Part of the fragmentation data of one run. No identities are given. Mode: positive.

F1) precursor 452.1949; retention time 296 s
strong (>30%): 168.048
medium (5-30%): 152.051 153.060 154.068 169.054 179.075 182.062 190.068 208.079 452.195

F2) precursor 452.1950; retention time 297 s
strong (>30%): 168.049
medium (5-30%): 152.052 153.059 169.054 182.062 184.041 208.079 220.081 238.091 452.195

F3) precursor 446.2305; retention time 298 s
strong (>30%): 168.048 446.234
medium (5-30%): 140.053 152.055 169.055 180.084 197.052 208.082 328.122 444.180

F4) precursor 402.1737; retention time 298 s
strong (>30%): 166.068 178.070 280.137 296.295 297.298 354.153
medium (5-30%): 138.038 152.052 168.050 250.127

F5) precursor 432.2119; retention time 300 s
strong (>30%): 168.047
medium (5-30%): 140.052 152.051 153.059 166.069 169.054 182.061 194.062 292.100 310.113

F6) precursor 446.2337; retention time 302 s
strong (>30%): 168.047 446.234
medium (5-30%): 152.052 153.060 169.055 180.044 208.082 226.088 336.232 444.178

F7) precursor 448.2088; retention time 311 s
strong (>30%): 168.047 169.054
medium (5-30%): 152.053 166.069 182.064 194.061 208.079 226.087 390.209 446.229

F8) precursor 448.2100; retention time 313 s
strong (>30%): 168.048 169.054
medium (5-30%): 152.052 153.059 154.069 178.066 208.080 238.089 310.110 446.228

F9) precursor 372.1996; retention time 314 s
strong (>30%): 130.079 137.043 168.048 193.070 218.099 288.141 342.190 356.198 358.219 372.196

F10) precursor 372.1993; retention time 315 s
strong (>30%): 128.061 140.048 152.052 166.070 168.048 176.051 180.082 204.088 342.186 372.201

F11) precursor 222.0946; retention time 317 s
strong (>30%): 178.069 220.079 222.094
medium (5-30%): 97.011 139.042 143.051 152.051 162.034 164.054 194.078

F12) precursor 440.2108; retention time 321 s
strong (>30%): 152.052 168.048 169.055
medium (5-30%): 153.059 166.068 194.065 208.079 220.078 238.090 328.119

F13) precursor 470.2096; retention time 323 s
strong (>30%): 168.048
medium (5-30%): 152.051 166.067 167.067 169.054 170.043 178.068 179.074 182.070 468.187

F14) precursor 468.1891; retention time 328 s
strong (>30%): 168.048 248.109 468.188
medium (5-30%): 97.011 152.052 166.071 169.051 178.068 192.087 194.101

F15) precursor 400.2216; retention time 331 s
strong (>30%): 166.068 224.111 250.124 278.121 280.136 296.131
medium (5-30%): 153.060 168.051 181.091 296.293

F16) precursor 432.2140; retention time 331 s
strong (>30%): 153.060 166.069 168.048
medium (5-30%): 152.053 169.053 194.065 208.078 224.110 238.085 296.133

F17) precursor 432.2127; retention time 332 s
strong (>30%): 168.048 169.054
medium (5-30%): 152.056 153.061 166.069 292.100 296.132 328.125 356.165 430.199

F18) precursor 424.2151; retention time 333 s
strong (>30%): 152.052 153.061 168.048 182.063 424.214
medium (5-30%): 154.068 166.068 169.054 194.064 208.080

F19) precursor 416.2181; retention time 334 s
strong (>30%): 152.054 153.061 166.068 168.047 280.136
medium (5-30%): 140.054 156.047 184.044 224.110 292.101

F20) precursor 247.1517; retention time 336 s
strong (>30%): 97.010 99.026 135.084 152.054 153.059 164.051 168.047 169.054 178.070 230.097

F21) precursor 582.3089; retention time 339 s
strong (>30%): 168.048 169.054 440.208
medium (5-30%): 152.053 180.050 190.071 220.078 238.092 422.199 441.217

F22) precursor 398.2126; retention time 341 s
strong (>30%): 166.068 224.110 278.120 280.136 398.211
medium (5-30%): 138.036 153.060 250.129 296.129 296.296

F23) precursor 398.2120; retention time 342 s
strong (>30%): 138.037 153.060 166.069 224.111 278.120 398.213
medium (5-30%): 140.053 250.125 280.138 296.132

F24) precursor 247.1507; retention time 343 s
strong (>30%): 99.026 115.055 117.068 152.053 164.053 168.050 178.068 179.076

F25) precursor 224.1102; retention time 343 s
strong (>30%): 224.110
medium (5-30%): 97.010 99.023 114.036 153.061 154.069 180.086 194.098 208.079 222.094

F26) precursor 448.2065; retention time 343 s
strong (>30%): 168.048
medium (5-30%): 152.052 153.059 169.052 193.092 198.056 208.079 238.091 328.117 344.111

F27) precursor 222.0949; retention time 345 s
strong (>30%): 97.010 164.051 178.067 220.077 222.093
medium (5-30%): 109.067 149.027 152.052 154.067 168.052

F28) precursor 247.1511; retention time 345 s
strong (>30%): 97.012 151.057 159.086 164.049 168.048 169.071 178.069 179.075
medium (5-30%): 99.030 134.094

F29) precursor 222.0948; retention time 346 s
strong (>30%): 97.010 138.039 141.047 178.070 196.077 220.079 222.095
medium (5-30%): 161.095 162.971 184.047

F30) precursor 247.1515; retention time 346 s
strong (>30%): 97.009 99.027 116.061 140.051 152.055 168.049 178.070 179.073
medium (5-30%): 163.045

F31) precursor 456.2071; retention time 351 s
strong (>30%): 168.048
medium (5-30%): 152.053 153.061 166.069 169.054 178.069 180.084 190.071 208.080 245.136

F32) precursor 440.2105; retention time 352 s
strong (>30%): 168.047
medium (5-30%): 152.053 153.059 166.070 169.053 182.063 196.077 220.078 238.091 440.214

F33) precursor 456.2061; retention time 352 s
strong (>30%): 168.048 169.055
medium (5-30%): 126.005 153.025 166.070 194.064 198.060 208.079 254.083 456.212

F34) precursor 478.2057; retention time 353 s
strong (>30%): 478.205
medium (5-30%): 105.071 129.068 166.034 168.051 191.070 220.079 344.259 366.237 476.321

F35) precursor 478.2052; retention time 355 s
strong (>30%): 478.207
medium (5-30%): 138.037 152.054 168.048 174.085 220.074 344.257 366.242
weak (<5%): 166.070 169.058

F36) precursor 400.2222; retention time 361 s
strong (>30%): 152.053 166.069 224.109 280.137 296.130
medium (5-30%): 153.061 180.084 250.126 278.122 392.225

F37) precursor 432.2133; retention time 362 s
strong (>30%): 168.048
medium (5-30%): 140.052 152.053 153.059 156.048 166.067 169.055 208.081 238.089 294.113

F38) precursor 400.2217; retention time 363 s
strong (>30%): 166.068 224.111 250.126 280.136 296.131
medium (5-30%): 140.052 152.052 153.061 180.083 278.122

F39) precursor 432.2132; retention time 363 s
strong (>30%): 153.059 168.048
medium (5-30%): 152.052 166.069 169.054 180.048 194.063 208.078 310.109 328.118

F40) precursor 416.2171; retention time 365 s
strong (>30%): 166.068 168.048 169.054
medium (5-30%): 152.052 153.061 182.063 224.111 280.138 296.133 416.221

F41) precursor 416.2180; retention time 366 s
strong (>30%): 166.068 168.047
medium (5-30%): 152.053 153.060 154.068 169.055 224.113 280.137 294.115 296.132

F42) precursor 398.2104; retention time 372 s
strong (>30%): 153.061 166.068 180.086 224.110 278.120 280.136
medium (5-30%): 138.037 152.053 250.128 296.130

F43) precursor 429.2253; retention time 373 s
strong (>30%): 153.059 168.048 169.053
medium (5-30%): 152.054 166.068 194.063 209.084 238.089 310.111 429.225

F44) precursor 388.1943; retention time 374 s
strong (>30%): 178.068 388.194
medium (5-30%): 152.052 163.043 204.084 356.170 356.205 358.184 370.180 372.196

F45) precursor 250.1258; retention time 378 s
strong (>30%): 250.125
medium (5-30%): 97.011 131.081 148.112 152.053 166.066 178.069 179.073 180.082
weak (<5%): 135.028

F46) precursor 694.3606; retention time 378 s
strong (>30%): 168.048 169.053 238.089
medium (5-30%): 152.053 192.085 198.059 220.078 239.090 310.110 694.361

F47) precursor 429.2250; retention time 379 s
strong (>30%): 152.054 168.048 169.053
medium (5-30%): 140.053 153.061 166.068 208.080 310.107 328.117 429.223

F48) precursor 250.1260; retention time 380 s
strong (>30%): 250.127
medium (5-30%): 140.053 151.055 166.068 178.070 248.113
weak (<5%): 117.069 135.081 152.052 181.091

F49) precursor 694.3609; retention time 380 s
strong (>30%): 152.052 168.048 169.053 220.080 238.089 694.361
medium (5-30%): 153.059 182.061 208.080 310.106

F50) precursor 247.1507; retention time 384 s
strong (>30%): 164.056 178.067
medium (5-30%): 135.083 140.056 148.116 168.048 169.047

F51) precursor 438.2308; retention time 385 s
strong (>30%): 152.053 168.049 169.055 178.069 222.097 248.112
medium (5-30%): 153.061 179.075 192.085 294.117

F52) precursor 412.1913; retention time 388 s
strong (>30%): 153.060 166.068 168.048 169.054 412.188
medium (5-30%): 138.035 152.052 220.080 224.110 296.130

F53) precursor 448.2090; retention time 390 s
strong (>30%): 168.048
medium (5-30%): 152.052 153.059 166.068 169.053 180.080 205.092 208.079 210.091 360.116

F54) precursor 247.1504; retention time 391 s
strong (>30%): 134.095 140.052 162.038 164.052 168.049 178.069 179.074 181.092 186.118 233.083

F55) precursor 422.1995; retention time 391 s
strong (>30%): 166.068 168.048
medium (5-30%): 152.053 153.061 169.054 178.068 180.083 182.064 296.131 326.108

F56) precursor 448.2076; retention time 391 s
strong (>30%): 168.048 169.053
medium (5-30%): 97.012 153.062 166.067 180.047 194.095 208.083 226.089 446.226

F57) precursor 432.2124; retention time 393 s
strong (>30%): 152.053 153.060 168.047 169.054 310.109
medium (5-30%): 166.068 180.047 182.062 328.120 432.215

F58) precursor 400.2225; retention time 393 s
strong (>30%): 152.052 153.059 166.068 224.110 278.121 280.138 294.114 296.132 400.225
medium (5-30%): 250.125

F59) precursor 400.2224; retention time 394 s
strong (>30%): 152.053 153.060 166.069 224.109 276.106 278.122 280.135 296.129 400.225
medium (5-30%): 294.118

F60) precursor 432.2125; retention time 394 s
strong (>30%): 152.053 153.060 168.048 169.055
medium (5-30%): 166.067 182.063 208.079 220.080 310.109 328.122

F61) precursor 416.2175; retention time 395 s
strong (>30%): 153.061 166.068 168.048 169.055 224.110 296.131
medium (5-30%): 152.053 180.084 250.125 310.110

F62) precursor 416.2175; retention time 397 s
strong (>30%): 166.069 168.048 169.055 224.110
medium (5-30%): 152.052 153.060 250.125 296.131 310.110 416.219

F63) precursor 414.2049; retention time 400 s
strong (>30%): 152.052 166.069 168.048 169.055 224.110 296.132 310.111
medium (5-30%): 153.060 250.125 278.120

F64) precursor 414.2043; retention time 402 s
strong (>30%): 166.068 168.048 169.055 250.125 296.131 310.111
medium (5-30%): 152.053 153.060 198.058 224.111

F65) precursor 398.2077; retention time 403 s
strong (>30%): 166.068 224.109 280.136 294.116
medium (5-30%): 152.052 153.061 180.082 276.104 278.121 390.216

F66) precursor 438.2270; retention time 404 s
strong (>30%): 152.053 168.048 169.055
medium (5-30%): 166.067 198.060 208.077 220.081 222.094 226.090 236.073

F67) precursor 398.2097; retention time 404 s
strong (>30%): 153.060 166.069 224.110 278.122 280.136
medium (5-30%): 152.053 180.084 221.088 250.126 276.108

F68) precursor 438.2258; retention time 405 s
strong (>30%): 152.053 168.048 169.054
medium (5-30%): 166.068 178.068 193.091 220.079 238.091 310.109 344.115

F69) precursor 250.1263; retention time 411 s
strong (>30%): 250.126
medium (5-30%): 97.010 115.053 152.053 166.070 178.070 179.072 181.094 222.130 248.111

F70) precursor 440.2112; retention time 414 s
strong (>30%): 152.053 168.049 169.054
medium (5-30%): 153.062 166.069 192.084 208.080 238.091 344.115 440.214

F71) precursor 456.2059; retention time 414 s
strong (>30%): 168.048
medium (5-30%): 153.064 154.027 166.068 169.053 180.050 208.083 238.092 250.128 312.106

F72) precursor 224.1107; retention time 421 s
strong (>30%): 224.111
medium (5-30%): 97.011 115.051 152.053 154.068 208.080 222.093
weak (<5%): 153.059 165.056 168.058

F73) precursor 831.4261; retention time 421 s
strong (>30%): 166.068 224.110 296.131 408.217 831.426
medium (5-30%): 140.054 168.047 195.108 280.136 829.416

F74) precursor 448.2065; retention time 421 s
strong (>30%): 168.047
medium (5-30%): 152.052 153.059 166.070 169.054 180.046 208.077 243.089 250.127 310.111

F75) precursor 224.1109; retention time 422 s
strong (>30%): 208.081 224.111
medium (5-30%): 97.008 137.029 153.060 154.068 162.038 178.071 180.082 206.063

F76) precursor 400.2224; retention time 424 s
strong (>30%): 140.053 152.053 153.060 166.068 181.091 224.111 278.121 280.137 294.116 296.131

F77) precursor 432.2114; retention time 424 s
strong (>30%): 168.047 169.055 310.111
medium (5-30%): 152.055 153.062 166.067 178.071 194.064 294.114 296.130

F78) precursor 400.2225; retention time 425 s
strong (>30%): 153.060 166.068 224.110 278.120 280.137
medium (5-30%): 152.053 154.067 250.125 390.207 400.223

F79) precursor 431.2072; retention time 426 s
strong (>30%): 168.048 169.056
medium (5-30%): 140.052 152.054 153.058 166.068 208.078 209.085 224.111 310.111

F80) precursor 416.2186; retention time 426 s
strong (>30%): 166.068 168.048 169.055 224.111 296.132
medium (5-30%): 140.052 152.053 153.061 180.084 310.112

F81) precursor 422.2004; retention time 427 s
strong (>30%): 166.069 168.048
medium (5-30%): 152.052 153.061 169.054 182.064 194.100 208.079 250.129 296.132

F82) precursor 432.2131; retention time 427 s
strong (>30%): 152.053 168.048 169.055
medium (5-30%): 97.010 153.061 154.071 166.068 220.080 236.077 238.089

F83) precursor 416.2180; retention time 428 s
strong (>30%): 152.053 153.062 166.068 168.048 169.055 224.110 296.131
medium (5-30%): 178.069 250.126 310.109

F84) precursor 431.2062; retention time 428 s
strong (>30%): 152.052 168.048 169.056 220.077
medium (5-30%): 153.061 166.068 180.049 192.084 208.078 310.111

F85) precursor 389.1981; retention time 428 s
strong (>30%): 166.068 178.068 224.110 278.118 296.131 374.215
medium (5-30%): 140.053 152.052 262.124 358.220

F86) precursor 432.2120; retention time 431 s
strong (>30%): 153.060 168.048 169.054
medium (5-30%): 152.055 166.069 170.061 180.084 208.079 238.090 326.105

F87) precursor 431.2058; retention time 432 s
strong (>30%): 152.054 153.059 166.067 168.049 169.055
medium (5-30%): 208.077 209.086 220.077 294.115 310.113

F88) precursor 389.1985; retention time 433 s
strong (>30%): 153.060 166.069 178.069 224.110 262.124 296.133 374.215
medium (5-30%): 179.075 276.141 278.121

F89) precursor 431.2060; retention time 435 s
strong (>30%): 152.054 168.048 169.055
medium (5-30%): 153.061 166.070 170.042 218.064 220.081 238.091 326.105

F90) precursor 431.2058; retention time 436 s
strong (>30%): 168.048 169.054
medium (5-30%): 152.052 166.069 170.058 178.069 180.045 182.065 208.083 238.091

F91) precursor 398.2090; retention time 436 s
strong (>30%): 152.051 153.062 166.068 250.124 278.121 280.136 294.114 296.129
medium (5-30%): 195.105 224.108

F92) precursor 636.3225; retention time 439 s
strong (>30%): 168.047 329.172
medium (5-30%): 152.051 156.046 166.069 178.071 224.109 238.089 296.127 330.177

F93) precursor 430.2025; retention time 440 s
strong (>30%): 153.060 166.067 168.048 169.055
medium (5-30%): 152.053 170.058 208.079 224.109 238.087 310.112

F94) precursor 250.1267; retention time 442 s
strong (>30%): 250.127
medium (5-30%): 91.054 97.008 117.071 140.053 148.112 152.054 166.067 232.114 248.110

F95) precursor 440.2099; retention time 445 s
strong (>30%): 152.053 168.047
medium (5-30%): 153.060 166.068 169.054 178.067 208.077 220.082 222.094 238.091

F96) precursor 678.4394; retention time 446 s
strong (>30%): 153.059 166.069 168.046 296.131 392.223 678.440
medium (5-30%): 195.106 224.111 408.219 410.232

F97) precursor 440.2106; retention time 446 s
strong (>30%): 152.052 168.047 169.055 220.078 238.091
medium (5-30%): 153.060 166.069 234.095 236.077 440.215

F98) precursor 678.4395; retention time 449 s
strong (>30%): 153.060 166.068 168.048 250.125 296.130 678.435
medium (5-30%): 195.107 392.223 408.222 409.226

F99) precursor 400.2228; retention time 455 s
strong (>30%): 166.069 224.112 278.120
medium (5-30%): 153.061 168.050 178.070 180.084 250.128 280.139 294.114

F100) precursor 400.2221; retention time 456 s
strong (>30%): 153.061 166.069 224.110 278.121 280.138 296.132
medium (5-30%): 138.036 152.053 168.048 250.127

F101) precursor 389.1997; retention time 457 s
strong (>30%): 152.053 153.062 166.069 178.069 278.120 280.137 340.174 374.213
medium (5-30%): 272.111 358.188

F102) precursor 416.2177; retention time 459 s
strong (>30%): 166.069 168.048 169.055
medium (5-30%): 152.053 153.061 180.047 182.062 224.112 296.132 310.109

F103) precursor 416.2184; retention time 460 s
strong (>30%): 166.069 168.048 169.054
medium (5-30%): 152.053 153.060 182.064 224.109 250.125 296.130 310.109

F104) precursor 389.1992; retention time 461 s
strong (>30%): 153.059 166.068 178.069 179.077 180.084 272.113 278.122 340.173 342.186 374.214

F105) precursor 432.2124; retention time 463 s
strong (>30%): 168.048 169.053
medium (5-30%): 152.053 153.058 156.048 166.067 179.077 182.063 208.079 294.115

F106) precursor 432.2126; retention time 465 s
strong (>30%): 168.048 169.054
medium (5-30%): 140.050 152.051 153.060 166.067 182.063 184.039 220.080 248.109

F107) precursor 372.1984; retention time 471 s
strong (>30%): 152.052 154.066 178.068 218.099 324.177 342.187 343.184 356.207 358.217 372.199

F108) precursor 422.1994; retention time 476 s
strong (>30%): 152.053 168.048 169.055
medium (5-30%): 153.061 166.068 178.068 180.047 220.079 238.088 310.112

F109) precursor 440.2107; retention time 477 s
strong (>30%): 168.047
medium (5-30%): 152.052 153.059 166.071 169.053 182.065 192.086 220.082 238.088 310.112

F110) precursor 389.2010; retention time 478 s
strong (>30%): 140.053 152.052 153.060 161.096 166.068 178.069 181.095 276.142 280.136 374.214

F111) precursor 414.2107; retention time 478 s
strong (>30%): 152.053 153.060 166.068 168.049 169.054
medium (5-30%): 167.071 178.066 224.112 296.133 310.113

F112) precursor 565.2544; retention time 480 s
strong (>30%): 168.049 565.252
medium (5-30%): 140.051 152.050 153.059 166.069 169.055 250.128 280.137 327.165

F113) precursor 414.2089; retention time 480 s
strong (>30%): 152.054 153.060 166.069 168.048 169.056
medium (5-30%): 138.037 224.111 238.089 250.125 280.138

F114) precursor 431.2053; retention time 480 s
strong (>30%): 168.047
medium (5-30%): 152.052 153.060 166.068 169.055 209.086 220.077 222.095 296.129 310.109

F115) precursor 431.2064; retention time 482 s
strong (>30%): 168.048
medium (5-30%): 152.053 153.062 156.047 166.068 169.054 178.068 239.092 310.110 326.105

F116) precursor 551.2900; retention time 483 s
strong (>30%): 166.069 168.049
medium (5-30%): 153.059 154.064 169.054 180.082 182.063 238.087 299.196 392.231

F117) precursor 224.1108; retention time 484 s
strong (>30%): 224.111
medium (5-30%): 125.043 152.051 153.060 154.066 178.070 196.083 208.079 209.082 222.094

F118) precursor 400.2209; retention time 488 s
strong (>30%): 153.061 166.068 168.047 182.063 224.108 278.121 280.136 296.131
medium (5-30%): 152.053 178.070

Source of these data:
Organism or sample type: Cyanobacteria
Acquired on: maXis
Title: Cyanobacteria Plate 32 33 34
